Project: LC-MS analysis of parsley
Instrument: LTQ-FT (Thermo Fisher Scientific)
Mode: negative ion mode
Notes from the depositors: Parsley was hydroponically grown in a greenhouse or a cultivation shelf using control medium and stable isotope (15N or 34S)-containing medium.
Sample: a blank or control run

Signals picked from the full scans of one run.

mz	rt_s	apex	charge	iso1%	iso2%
650.0071	2945	1.7e3	-	-	-
613.8956	2945	1.3e3	-	-	-
690.6297	2945	1.2e3	-	-	-
736.6708	2945	1.2e3	-	-	-
552.5070	2945	1.1e3	-	-	-
526.1867	2947	9.0e2	-	-	-
650.0382	2953	1.5e3	-	-	-
613.9247	2953	1.1e3	-	-	-
690.6650	2953	9.3e2	-	-	-
552.5335	2953	8.8e2	-	-	-
480.4670	2956	9.9e2	-	-	-
650.0178	2962	1.1e3	-	-	-
581.6116	2965	1.9e3	-	-	-
650.0279	2965	1.7e3	-	-	-
480.4615	2965	1.4e3	-	-	-
736.7036	2965	1.2e3	-	-	-
442.0251	2967	9.3e2	-	-	-
581.5846	2970	1.8e3	-	-	-
526.1970	2970	1.7e3	-	-	-
650.0027	2970	1.6e3	-	-	-
613.8912	2970	1.3e3	-	-	-
736.6644	2970	1.1e3	-	-	-
552.5027	2970	9.7e2	-	-	-
581.5995	2977	1.8e3	-	-	-
526.2103	2977	1.6e3	-	-	-
480.4525	2977	1.3e3	-	-	-
442.0182	2977	8.3e2	-	-	-
736.6874	2980	1.2e3	-	-	-
480.4439	2983	9.1e2	-	-	-
650.0210	2985	1.6e3	-	-	-
552.5185	2985	9.7e2	-	-	-
526.2216	2988	1.1e3	-	-	-
581.6361	2994	1.9e3	-	-	-
526.2429	2994	1.7e3	-	-	-
650.0582	2996	1.6e3	-	-	-
581.6261	3000	1.7e3	-	-	-
552.5454	3000	9.9e2	-	-	-
526.2253	3003	1.4e3	-	-	-
613.9274	3003	1.1e3	-	-	-
650.0487	3006	1.3e3	-	-	-
480.4709	3006	1.1e3	-	-	-
526.2342	3014	1.7e3	-	-	-
613.9381	3014	1.3e3	-	-	-
480.4761	3014	1.3e3	-	-	-
690.6782	3014	1.2e3	-	-	-
736.7230	3014	1.1e3	-	-	-
526.2087	3022	1.4e3	-	-	-
526.2201	3028	1.9e3	-	-	-
650.0359	3028	1.7e3	-	-	-
480.4629	3028	1.4e3	-	-	-
736.7067	3028	1.1e3	-	-	-
552.5336	3028	1.1e3	-	-	-
442.0263	3028	8.8e2	-	-	-
850.0421	3028	8.4e2	-	-	-
526.2020	3034	1.2e3	-	-	-
526.1862	3038	8.2e2	-	-	-
581.5951	3040	2.0e3	-	-	-
1105.0196	3040	9.1e2	-	-	-
736.7027	3045	9.8e2	-	-	-
581.6064	3049	1.9e3	-	-	-
650.0272	3049	1.7e3	-	-	-
613.9170	3049	1.3e3	-	-	-
480.4578	3049	1.3e3	-	-	-
736.6908	3049	1.2e3	-	-	-
690.6529	3049	1.0e3	-	-	-
552.5242	3049	9.7e2	-	-	-
526.2137	3052	1.8e3	-	-	-
187.0973	3052	1.1e3	-	-	-
581.6121	3058	1.4e3	-	-	-
650.0346	3058	1.1e3	-	-	-
187.0973	3061	1.5e3	-	-	-
526.1967	3061	1.4e3	-	-	-
613.8935	3061	1.1e3	-	-	-
480.4439	3061	9.5e2	-	-	-
187.0979	3064	1.6e3	-	-	-
650.0121	3064	1.5e3	-	-	-
581.5927	3068	1.7e3	-	-	-
526.2041	3068	1.5e3	-	-	-
480.4508	3068	1.4e3	-	-	-
613.9022	3068	1.1e3	-	-	-
736.6776	3068	1.1e3	-	-	-
690.6367	3068	1.0e3	-	-	-
552.5140	3068	9.7e2	-	-	-
442.0156	3068	9.0e2	-	-	-
850.0095	3068	8.0e2	-	-	-
736.6919	3078	1.0e3	-	-	-
613.9263	3089	1.3e3	-	-	-
736.7138	3089	1.2e3	-	-	-
650.0094	3095	1.5e3	-	-	-
526.2158	3101	1.7e3	-	-	-
480.4643	3101	1.4e3	-	-	-
613.9206	3101	1.3e3	-	-	-
1381.2762	3101	9.4e2	-	-	-
581.6115	3104	1.9e3	-	-	-
650.0339	3104	1.6e3	-	-	-
526.2222	3104	1.4e3	-	-	-
552.5313	3104	9.6e2	-	-	-
552.5168	3107	8.7e2	-	-	-
480.4692	3121	1.3e3	-	-	-
650.0424	3123	1.7e3	-	-	-
613.9285	3123	1.2e3	-	-	-
690.6777	3123	1.0e3	-	-	-
581.6287	3127	1.4e3	-	-	-
526.2364	3127	1.4e3	-	-	-
613.9396	3127	1.0e3	-	-	-
480.4783	3127	9.9e2	-	-	-
736.7108	3130	1.2e3	-	-	-
1381.2993	3130	9.5e2	-	-	-
581.6170	3134	1.8e3	-	-	-
526.2262	3134	1.7e3	-	-	-
552.5351	3134	9.4e2	-	-	-
442.0325	3134	8.1e2	-	-	-
1105.0347	3141	8.6e2	-	-	-
581.5933	3143	1.5e3	-	-	-
526.2159	3147	1.8e3	-	-	-
480.4602	3147	1.4e3	-	-	-
409.2837	3147	8.1e2	-	-	-
581.5839	3151	1.7e3	-	-	-
526.1951	3151	1.5e3	-	-	-
736.6723	3151	1.1e3	-	-	-
552.5038	3151	8.2e2	-	-	-
581.6078	3154	2.0e3	-	-	-
736.7012	3154	1.2e3	-	-	-
690.6607	3154	1.1e3	-	-	-
552.5267	3154	1.1e3	-	-	-
1381.2757	3154	1.0e3	-	-	-
850.0362	3154	8.0e2	-	-	-
442.0243	3157	9.2e2	-	-	-
480.4535	3160	9.9e2	-	-	-
650.0059	3163	1.4e3	-	-	-
581.5870	3163	1.4e3	-	-	-
613.8988	3168	1.2e3	-	-	-
649.9992	3168	8.9e2	-	-	-
526.2082	3171	1.6e3	-	-	-
650.0187	3171	1.5e3	-	-	-
480.4472	3171	1.2e3	-	-	-
736.6845	3171	1.1e3	-	-	-
690.6435	3171	1.0e3	-	-	-
552.5177	3171	9.2e2	-	-	-
581.5976	3174	1.7e3	-	-	-
1381.2544	3174	8.7e2	-	-	-
613.9094	3177	1.1e3	-	-	-
214.1444	3188	1.1e3	-	-	-
214.1449	3192	1.4e3	-	-	-
214.1452	3195	1.5e3	-	-	-
512.3341	3195	1.1e3	-	-	-
1381.2750	3210	9.0e2	-	-	-
581.6084	3214	1.7e3	-	-	-
613.9192	3214	1.2e3	-	-	-
690.6558	3214	1.0e3	-	-	-
736.6965	3217	1.0e3	-	-	-
552.5292	3217	9.4e2	-	-	-
442.0266	3217	8.2e2	-	-	-
552.5371	3225	9.7e2	-	-	-
526.2029	3225	8.2e2	-	-	-
581.6170	3229	1.8e3	-	-	-
526.2262	3229	1.7e3	-	-	-
480.4669	3229	1.2e3	-	-	-
613.9282	3229	1.2e3	-	-	-
526.2355	3235	1.6e3	-	-	-
581.5952	3241	1.3e3	-	-	-
650.0175	3241	1.2e3	-	-	-
526.2069	3241	1.2e3	-	-	-
613.9054	3241	8.7e2	-	-	-
736.6833	3241	8.5e2	-	-	-
690.6435	3241	8.1e2	-	-	-
581.6012	3245	1.5e3	-	-	-
526.2300	3247	1.5e3	-	-	-
526.2373	3251	1.2e3	-	-	-
581.5841	3254	1.2e3	-	-	-
526.1974	3254	9.9e2	-	-	-
650.0066	3254	9.3e2	-	-	-
581.6090	3258	1.8e3	-	-	-
526.2178	3258	1.7e3	-	-	-
650.0294	3258	1.6e3	-	-	-
480.4608	3258	1.3e3	-	-	-
613.9205	3258	1.2e3	-	-	-
552.5292	3258	9.9e2	-	-	-
325.1844	3262	1.1e3	-	-	-
442.0267	3262	8.2e2	-	-	-
581.6218	3268	1.7e3	-	-	-
736.7119	3268	1.0e3	-	-	-
581.6303	3275	1.3e3	-	-	-
480.4777	3275	9.2e2	-	-	-
650.0458	3279	1.5e3	-	-	-
613.9313	3279	1.1e3	-	-	-
690.6696	3279	9.9e2	-	-	-
552.5396	3279	9.6e2	-	-	-
1381.2653	3296	9.3e2	-	-	-
480.4534	3296	9.1e2	-	-	-
325.1845	3300	1.1e3	-	-	-
736.6785	3300	9.0e2	-	-	-
581.5929	3304	1.4e3	-	-	-
480.4466	3304	8.3e2	-	-	-
526.2051	3314	1.2e3	-	-	-
613.9023	3314	1.0e3	-	-	-
480.4609	3321	9.9e2	-	-	-
581.5864	3325	1.0e3	-	-	-
650.0386	3332	1.3e3	-	-	-
526.2271	3332	1.3e3	-	-	-
613.9247	3332	1.1e3	-	-	-
330.9800	3336	8.3e2	-	-	-
581.6327	3344	1.0e3	-	-	-
650.0593	3344	9.6e2	-	-	-
526.2418	3344	9.5e2	-	-	-
325.1845	3351	1.3e3	-	-	-
552.5252	3351	8.0e2	-	-	-
736.7226	3354	8.0e2	-	-	-
261.1531	3361	8.6e2	-	-	-
581.6059	3365	1.3e3	-	-	-
480.4653	3369	1.1e3	-	-	-
736.7058	3369	9.5e2	-	-	-
690.6541	3369	9.2e2	-	-	-
650.0086	3376	9.6e2	-	-	-
526.1984	3382	1.0e3	-	-	-
581.6080	3389	1.6e3	-	-	-
480.4586	3389	1.0e3	-	-	-
325.1845	3393	1.8e3	-	-	-
526.2122	3393	1.5e3	-	-	-
581.5980	3397	1.5e3	-	-	-
650.0186	3397	1.3e3	-	-	-
613.9106	3397	1.1e3	-	-	-
690.6404	3397	8.9e2	-	-	-
736.6810	3397	8.4e2	-	-	-
613.8972	3404	8.7e2	-	-	-
325.1845	3414	1.9e3	-	-	-
581.6329	3421	1.2e3	-	-	-
613.9453	3421	8.8e2	-	-	-
480.4819	3421	8.2e2	-	-	-
526.2406	3429	1.2e3	-	-	-
380.9767	3432	1.1e3	-	-	-
1381.2685	3432	9.3e2	-	-	-
581.6139	3436	1.5e3	-	-	-
650.0366	3436	1.3e3	-	-	-
526.2209	3436	1.2e3	-	-	-
613.9229	3436	1.1e3	-	-	-
480.4641	3436	1.0e3	-	-	-
552.5334	3436	8.0e2	-	-	-
581.6053	3440	1.6e3	-	-	-
650.0220	3440	1.4e3	-	-	-
690.6474	3440	9.3e2	-	-	-
736.7064	3444	9.8e2	-	-	-
581.6237	3451	1.4e3	-	-	-
526.2307	3451	1.2e3	-	-	-
650.0475	3451	1.2e3	-	-	-
480.4720	3451	9.2e2	-	-	-
449.2758	3458	1.1e3	1	22	-
526.2331	3458	1.0e3	-	-	-
736.7189	3462	8.5e2	-	-	-
650.0291	3466	1.0e3	-	-	-
228.1609	3473	1.3e3	-	-	-
581.5990	3477	1.1e3	-	-	-
650.0201	3477	1.0e3	-	-	-
613.9110	3477	8.7e2	-	-	-
540.3656	3481	1.2e3	1	34	-
526.2115	3481	1.1e3	-	-	-
247.1376	3492	8.0e2	-	-	-
239.0928	3495	9.4e2	-	-	-
581.5887	3499	1.3e3	-	-	-
480.4457	3507	8.7e2	-	-	-
325.1845	3514	2.8e3	-	-	-
526.2115	3514	1.6e3	-	-	-
613.9122	3514	1.1e3	-	-	-
690.6491	3514	8.9e2	-	-	-
526.1908	3518	1.3e3	-	-	-
613.8866	3518	8.4e2	-	-	-
1381.2375	3525	8.4e2	-	-	-
736.7109	3529	9.1e2	-	-	-
650.0104	3532	1.1e3	-	-	-
613.8996	3532	9.0e2	-	-	-
613.9286	3536	9.0e2	-	-	-
480.4386	3544	1.0e3	-	-	-
581.6148	3547	1.3e3	-	-	-
526.2108	3547	1.1e3	-	-	-
526.2187	3555	1.3e3	-	-	-
613.9193	3555	9.3e2	-	-	-
736.6646	3559	8.2e2	-	-	-
480.4536	3566	8.7e2	-	-	-
650.0254	3577	1.2e3	-	-	-
1381.2631	3577	8.7e2	-	-	-
581.6063	3581	1.3e3	-	-	-
526.2156	3581	1.1e3	-	-	-
480.4585	3581	9.2e2	-	-	-
736.6945	3581	8.3e2	-	-	-
613.8806	3596	9.3e2	-	-	-
526.1906	3600	1.3e3	-	-	-
480.4365	3600	8.8e2	-	-	-
526.2061	3607	1.2e3	-	-	-
650.0097	3607	1.1e3	-	-	-
526.1832	3614	1.2e3	-	-	-
581.5886	3625	1.2e3	-	-	-
650.0014	3629	1.2e3	-	-	-
325.1845	3632	3.1e3	1	20	-
650.0225	3632	1.2e3	-	-	-
480.4541	3632	9.1e2	-	-	-
261.1531	3632	8.8e2	-	-	-
554.3813	3636	1.4e3	1	36	-
581.5634	3644	9.8e2	-	-	-
526.1784	3644	9.8e2	-	-	-
649.9802	3644	8.6e2	-	-	-
280.9833	3647	8.4e2	-	-	-
230.9859	3651	8.9e2	-	-	-
325.1846	3655	2.6e3	-	-	-
230.9866	3659	1.3e3	-	-	-
526.2132	3662	1.2e3	-	-	-
1381.2355	3662	8.9e2	-	-	-
526.1988	3666	1.2e3	-	-	-
650.0116	3666	1.1e3	-	-	-
736.6760	3666	8.8e2	-	-	-
211.0979	3670	1.6e3	1	14	-
650.0426	3673	8.4e2	-	-	-
239.0930	3677	9.3e2	-	-	-
581.5920	3681	1.3e3	-	-	-
526.2062	3681	1.2e3	-	-	-
613.9038	3681	9.6e2	-	-	-
417.2132	3692	1.2e3	1	33	-
261.1532	3696	1.0e3	-	-	-
613.9118	3699	1.0e3	-	-	-
690.6429	3699	8.9e2	-	-	-
1381.2613	3699	8.8e2	-	-	-
1105.0220	3699	8.1e2	-	-	-
650.0335	3706	1.3e3	-	-	-
581.6162	3706	1.1e3	-	-	-
526.2245	3706	9.9e2	-	-	-
736.6963	3710	9.5e2	-	-	-
380.9769	3717	1.5e3	-	-	-
581.5838	3725	1.6e3	-	-	-
526.1975	3725	1.5e3	-	-	-
480.4429	3728	1.2e3	-	-	-
736.6862	3728	8.9e2	-	-	-
552.5072	3728	8.2e2	-	-	-
581.5940	3732	1.2e3	-	-	-
650.0152	3732	1.1e3	-	-	-
325.1846	3739	1.5e3	-	-	-
581.6090	3743	1.4e3	-	-	-
526.2129	3746	1.5e3	-	-	-
225.1496	3746	1.3e3	-	-	-
480.4573	3750	1.0e3	-	-	-
581.6186	3753	1.4e3	-	-	-
650.0455	3753	1.3e3	-	-	-
526.2273	3753	1.3e3	-	-	-
613.9325	3753	1.1e3	-	-	-
480.4713	3753	9.6e2	-	-	-
736.7152	3753	9.6e2	-	-	-
289.1844	3753	9.0e2	-	-	-
552.5409	3753	8.4e2	-	-	-
526.2186	3757	1.3e3	-	-	-
1105.0256	3760	8.5e2	-	-	-
480.4637	3767	9.5e2	-	-	-
736.6940	3778	9.0e2	-	-	-
581.6245	3785	1.3e3	-	-	-
650.0471	3785	1.2e3	-	-	-
613.9337	3785	9.8e2	-	-	-
271.1190	3797	9.0e2	-	-	-
581.6102	3808	1.5e3	-	-	-
526.2198	3808	1.5e3	-	-	-
650.0332	3808	1.3e3	-	-	-
480.4625	3808	1.0e3	-	-	-
736.7059	3808	9.4e2	-	-	-
552.5303	3808	8.3e2	-	-	-
690.6632	3808	8.2e2	-	-	-
690.6498	3812	1.0e3	-	-	-
431.2289	3819	1.9e3	1	32	-
526.2328	3819	1.1e3	-	-	-
736.7207	3819	8.4e2	-	-	-
480.4654	3823	8.2e2	-	-	-
581.6009	3826	1.5e3	-	-	-
341.1610	3834	1.0e3	-	-	-
526.2101	3837	1.2e3	-	-	-
581.5809	3841	1.3e3	-	-	-
649.9997	3841	1.2e3	-	-	-
650.0169	3856	1.2e3	-	-	-
736.6825	3856	8.4e2	-	-	-
581.5869	3860	1.4e3	-	-	-
526.2016	3860	1.4e3	-	-	-
650.0075	3860	1.3e3	-	-	-
613.8939	3860	9.6e2	-	-	-
736.6682	3860	9.4e2	-	-	-
480.4415	3860	8.6e2	-	-	-
1381.2296	3860	8.6e2	-	-	-
526.1855	3867	1.1e3	-	-	-
581.5713	3867	1.1e3	-	-	-
690.6486	3875	8.6e2	-	-	-
526.2170	3878	1.3e3	-	-	-
613.9173	3878	9.6e2	-	-	-
480.4626	3878	8.8e2	-	-	-
650.0103	3893	1.2e3	-	-	-
581.6155	3897	1.3e3	-	-	-
480.4663	3897	9.9e2	-	-	-
649.9966	3900	1.2e3	-	-	-
526.1897	3900	1.2e3	-	-	-
736.6602	3900	8.4e2	-	-	-
581.5763	3904	1.3e3	-	-	-
480.4348	3904	9.1e2	-	-	-
380.9769	3908	1.8e3	-	-	-
401.2546	3908	1.1e3	1	24	-
581.5896	3912	1.5e3	-	-	-
526.2036	3912	1.3e3	-	-	-
480.4473	3912	1.1e3	-	-	-
613.9022	3912	9.7e2	-	-	-
